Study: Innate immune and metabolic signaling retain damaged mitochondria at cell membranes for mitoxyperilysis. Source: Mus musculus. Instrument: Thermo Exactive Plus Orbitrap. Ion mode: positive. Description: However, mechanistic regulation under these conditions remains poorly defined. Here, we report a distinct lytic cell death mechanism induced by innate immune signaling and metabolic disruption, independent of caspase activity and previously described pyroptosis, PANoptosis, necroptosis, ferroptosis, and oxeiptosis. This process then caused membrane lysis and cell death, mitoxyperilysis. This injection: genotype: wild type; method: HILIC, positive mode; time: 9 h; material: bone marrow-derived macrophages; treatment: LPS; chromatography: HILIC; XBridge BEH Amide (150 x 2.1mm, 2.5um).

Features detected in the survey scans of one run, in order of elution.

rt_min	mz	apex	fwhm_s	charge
7.84	195.1225	2.8e6	29	1
7.84	240.1800	1.7e6	20	-
7.84	222.1960	4.1e5	122	-
7.84	175.0340	3.6e5	9	-
7.84	226.1433	3.4e5	100	-
7.84	154.1463	2.8e5	31	-
7.84	128.1069	2.4e5	149	-
7.84	112.0756	2.3e5	184	-
7.84	166.1355	2.2e5	93	-
7.84	158.6408	2.2e5	110	-
7.84	133.0858	2.0e5	31	-
7.84	146.6409	2.0e5	65	-
7.87	184.1331	2.5e5	52	-
7.87	217.1695	2.3e5	104	-
7.87	205.1696	2.1e5	171	-
7.87	168.1511	2.1e5	198	-
7.87	160.6565	2.1e5	43	-
7.91	153.1466	6.0e5	254	-
7.91	155.1622	3.5e5	223	-
7.91	104.1069	3.2e5	125	-
7.91	112.1120	2.6e5	83	-
7.91	159.6487	2.3e5	74	-
7.95	87.0916	2.7e6	155	1
7.95	128.1181	7.0e5	122	-
7.95	209.1937	4.1e5	59	-
7.95	74.1031	2.5e5	34	-
7.95	149.1071	2.0e5	52	-
7.99	151.0964	1.7e6	25	-
7.99	90.0549	1.2e6	18	-
7.99	156.1494	4.2e5	179	-
7.99	196.1541	4.2e5	29	-
7.99	227.2477	3.4e5	136	-
7.99	90.0913	2.5e5	116	-
7.99	207.1853	2.5e5	38	-
7.99	168.1229	2.4e5	22	-
7.99	164.1069	2.1e5	90	-
8.02	168.1574	2.5e6	486	-
8.02	132.1018	8.6e5	175	-
8.02	247.2163	8.5e5	155	1
8.02	257.1853	6.5e5	54	-
8.02	222.2042	5.1e5	143	-
8.02	145.6330	3.7e5	56	-
8.02	74.0896	3.7e5	22	-
8.02	196.1694	3.3e5	200	-
8.02	294.2895	2.2e5	100	-
8.02	391.3784	2.1e5	117	-
8.06	208.1902	3.2e6	100	-
8.06	211.1995	1.7e6	483	-
8.06	74.1130	6.0e5	18	-
8.06	228.2066	4.3e5	129	-
8.06	260.2115	2.9e5	95	-
8.10	178.1588	1.1e6	411	-
8.10	239.1484	1.1e6	20	-
8.10	284.2059	9.8e5	22	-
8.10	261.1302	9.0e5	20	-
8.10	213.2151	3.8e5	74	-
8.10	309.3003	3.3e5	106	-
8.10	359.3159	2.9e5	171	-
8.10	464.3725	2.9e5	36	-
8.14	355.0624	2.9e6	14	1
8.14	399.0263	9.7e5	16	-
8.14	74.1133	5.7e5	38	-
8.14	377.0443	4.0e5	16	-
8.14	388.2683	2.3e5	104	-
8.17	206.1650	7.8e5	73	-
8.17	74.0796	5.9e5	57	-
8.17	456.9849	2.4e5	20	-
8.21	771.5111	4.0e5	11	1
8.21	794.5875	3.5e5	11	-
8.21	135.0803	2.6e5	38	-
8.21	299.1480	2.5e5	20	-
8.21	209.2009	2.1e5	132	-
8.21	172.1888	2.0e5	152	-
8.25	577.5176	5.4e5	16	-
8.25	307.2847	5.3e5	130	-
8.25	335.3159	2.5e5	150	-
8.29	328.2320	4.4e5	23	-
8.29	305.1561	3.5e5	25	-
8.29	300.2008	3.4e5	20	-
8.33	290.2583	9.5e5	181	1
8.33	283.1743	3.9e5	16	-
8.33	306.2531	2.8e5	141	-
8.36	262.2271	1.0e6	166	-
8.36	333.3003	3.9e5	129	-
8.36	124.0523	3.1e5	34	-
8.36	428.3547	3.0e5	25	-
8.36	280.2568	2.9e5	116	-
8.40	141.1021	6.2e5	39	-
8.40	118.1419	4.0e5	141	-
8.48	305.2691	6.0e5	197	1
8.48	372.2920	3.8e5	30	1
8.48	211.1932	3.0e5	77	-
8.48	293.2691	2.1e5	157	-
8.48	703.4521	2.1e5	39	-
8.52	279.2535	1.6e6	130	-
8.52	166.1225	1.4e6	178	-
8.52	183.1621	1.4e6	71	-
8.52	251.2224	6.6e5	137	-
8.52	344.2269	6.4e5	14	-
8.52	280.2376	4.6e5	150	-
